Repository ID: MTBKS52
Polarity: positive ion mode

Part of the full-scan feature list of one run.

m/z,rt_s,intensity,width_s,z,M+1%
660.086,249,2.3e1,4,-,-
619.088,249,6.7e1,4,-,-
587.137,249,4.9e1,6,-,-
592.621,249,3.6e1,4,-,-
618.574,249,1.9e1,5,-,-
593.611,249,1.7e1,3,-,-
592.112,250,6.6e1,3,-,-
587.149,250,4.8e1,6,-,-
1747.381,250,4.5e1,4,-,-
665.087,250,4.2e1,6,-,-
610.267,250,4.2e1,3,-,-
445.113,250,2.9e1,4,1,34
310.040,250,2.1e1,5,-,-
1151.288,250,3.2e1,3,-,-
659.099,250,2.5e1,4,-,-
1696.472,250,2.3e1,3,-,-
330.556,251,2.9e1,4,-,-
551.147,251,2.4e1,3,-,-
159.106,252,4.5e1,3,-,-
667.076,252,1.6e1,5,-,-
177.059,253,2.7e1,4,-,-
757.213,253,4.4e1,4,-,-
111.021,254,3.5e1,12,-,-
141.963,254,3.5e1,5,-,-
158.006,254,1.6e1,4,-,-
610.267,254,5.2e1,3,-,-
593.152,254,3.7e1,4,-,-
186.962,255,2.3e1,12,-,-
169.053,255,1.7e1,2,-,-
1211.312,257,4.5e1,2,-,-
1212.292,257,2.0e1,5,-,-
1836.400,257,5.5e1,3,1,110
594.164,257,5.0e1,4,-,-
1213.290,257,3.2e1,5,-,-
529.045,257,3.1e1,4,-,-
600.108,257,2.1e1,3,-,-
341.142,257,1.9e1,4,-,-
636.252,258,6.6e1,2,-,-
617.153,258,6.0e1,4,-,-
651.094,258,5.9e1,3,-,-
536.233,258,3.4e1,4,-,-
279.174,260,4.6e1,3,-,-
158.009,260,2.0e1,10,-,-
111.021,261,3.6e1,30,-,-
609.298,261,2.3e1,2,-,-
359.231,261,1.7e1,3,-,-
337.066,263,5.6e1,3,-,-
756.198,263,6.7e1,3,-,-
597.174,263,5.8e1,4,1,22
773.196,263,2.5e1,2,-,-
755.176,264,5.4e1,5,-,-
771.214,264,4.7e1,3,-,-
623.125,264,3.3e1,4,-,-
225.148,264,1.7e1,4,-,-
819.191,265,6.3e1,5,-,-
624.588,265,3.6e1,4,-,-
1574.428,265,3.2e1,3,-,-
840.125,265,3.1e1,3,-,-
809.179,265,1.6e1,5,-,-
819.211,265,5.9e1,3,-,-
627.486,265,5.6e1,4,-,-
1249.362,265,5.0e1,3,1,73
841.136,265,3.5e1,4,-,-
1465.319,265,3.4e1,3,-,-
785.207,265,2.7e1,4,-,-
623.137,265,2.5e1,4,-,-
649.140,265,1.9e1,4,-,-
219.104,266,6.3e1,2,-,-
624.169,266,5.7e1,3,-,-
651.627,266,3.3e1,3,-,-
821.215,266,1.5e1,5,-,-
647.163,266,5.8e1,3,-,-
657.171,266,2.2e1,4,-,-
112.016,267,1.7e1,5,-,-
111.983,267,1.6e1,3,-,-
155.035,267,1.5e1,6,-,-
141.963,268,3.2e1,22,-,-
918.362,268,2.1e1,4,-,-
110.019,268,1.7e1,4,-,-
578.156,268,1.6e1,6,-,-
736.751,269,4.9e1,4,3,136
581.166,269,2.8e1,3,-,-
496.223,269,6.6e1,3,-,-
542.214,269,1.6e1,4,-,-
110.023,269,1.5e1,7,-,-
128.956,270,4.2e1,6,-,-
374.229,270,3.3e1,3,-,-
515.236,270,2.3e1,2,-,-
594.156,270,2.0e1,6,-,-
209.085,271,1.5e1,2,-,-
777.080,271,3.4e1,3,-,-
699.152,271,1.9e1,5,-,-
566.178,272,3.0e1,3,-,-
115.970,272,1.6e1,3,-,-
627.183,273,2.4e1,5,-,-
128.954,273,4.8e1,20,-,-
147.047,273,2.1e1,2,-,-
496.225,274,6.6e1,2,-,-
612.184,274,2.2e1,6,-,-
480.224,274,4.3e1,2,-,-
111.987,274,1.7e1,6,-,-
130.013,274,1.5e1,9,-,-
610.169,275,1.6e1,4,-,-
113.967,275,5.9e1,21,-,-
579.171,275,5.0e1,4,-,-
186.961,275,3.3e1,10,-,-
344.263,275,1.6e1,3,-,-
462.275,276,2.7e1,4,-,-
581.151,277,5.4e1,4,-,-
128.957,277,4.2e1,4,-,-
363.144,278,4.9e1,3,-,-
342.217,278,4.6e1,4,-,-
370.250,278,4.6e1,4,-,-
158.008,278,1.9e1,3,-,-
590.125,278,1.5e1,4,-,-
186.965,278,2.6e1,4,-,-
193.089,279,2.5e1,3,-,-
137.065,279,5.8e1,3,-,-
279.102,279,1.5e1,2,-,-
359.146,280,3.4e1,3,-,-
305.988,281,2.6e1,3,-,-
318.188,281,2.4e1,4,-,-
607.156,281,1.5e1,5,-,-
148.054,281,6.0e1,3,-,-
289.995,281,4.2e1,3,-,-
375.007,281,3.3e1,4,-,-
290.996,281,2.5e1,3,-,-
229.982,281,2.1e1,3,-,-
522.206,281,1.7e1,3,-,-
112.019,282,1.9e1,12,-,-
584.242,283,3.2e1,3,-,-
374.153,283,2.1e1,3,-,-
111.020,284,3.7e1,5,-,-
756.325,284,2.0e1,4,-,-
831.240,284,5.3e1,3,-,-
735.904,284,2.7e1,2,2,82
437.993,284,1.8e1,5,-,-
186.958,285,2.9e1,5,-,-
448.107,285,2.7e1,5,-,-
626.188,285,1.8e1,3,-,-
344.254,286,4.7e1,3,-,-
787.215,287,2.6e1,3,-,-
758.356,289,5.2e1,5,-,-
141.960,289,2.3e1,3,-,-
375.013,290,5.9e1,5,-,-
678.097,290,2.6e1,3,-,-
855.154,291,5.5e1,4,1,59
854.141,291,5.2e1,4,-,-
165.057,291,3.4e1,5,-,-
833.224,291,2.8e1,3,-,-
828.168,291,2.3e1,3,-,-
679.097,291,2.3e1,3,-,-
195.073,291,2.2e1,4,-,-
813.181,291,4.4e1,3,-,-
1625.364,291,3.4e1,3,-,-
195.070,291,2.8e1,4,-,-
815.198,291,2.8e1,4,-,-
827.134,291,2.4e1,2,-,-
796.121,291,1.6e1,5,-,-
1627.377,291,1.6e1,2,-,-
777.436,291,1.6e1,5,-,-
1512.419,292,3.9e1,2,-,-
1564.358,292,3.2e1,3,1,117
812.677,292,2.3e1,4,-,-
565.157,292,2.2e1,6,-,-
797.671,292,5.1e1,5,1,48
809.161,292,3.7e1,3,-,-
1596.358,292,3.1e1,2,-,-
783.176,292,2.9e1,5,-,-
413.566,292,2.1e1,3,-,-
793.193,293,5.6e1,6,-,-
1594.365,293,4.7e1,4,-,-
799.171,293,3.7e1,3,-,-
413.071,293,3.4e1,6,-,-
770.728,293,3.2e1,4,-,-
414.071,293,2.1e1,4,-,-
769.187,293,2.0e1,4,-,-
339.104,294,1.6e1,5,-,-
946.298,294,3.2e1,2,1,72
111.985,295,1.8e1,12,-,-
301.079,295,6.5e1,4,1,22
463.129,296,6.1e1,3,-,-
207.069,297,6.3e1,4,-,-
112.019,298,1.9e1,28,-,-
182.194,298,5.7e1,4,-,-
624.282,298,4.4e1,5,-,-
673.201,299,3.3e1,3,-,-
578.157,299,3.9e1,6,-,-
757.217,299,1.8e1,3,-,-
624.297,300,3.9e1,6,-,-
596.183,300,3.4e1,9,-,-
158.007,300,2.6e1,23,-,-
565.153,301,2.3e1,8,-,-
510.236,301,5.9e1,3,-,-
186.961,301,3.6e1,17,-,-
693.108,301,2.1e1,3,-,-
569.318,302,6.0e1,3,1,36
209.162,302,4.5e1,3,-,-
638.180,302,4.4e1,3,-,-
734.147,302,3.7e1,3,-,-
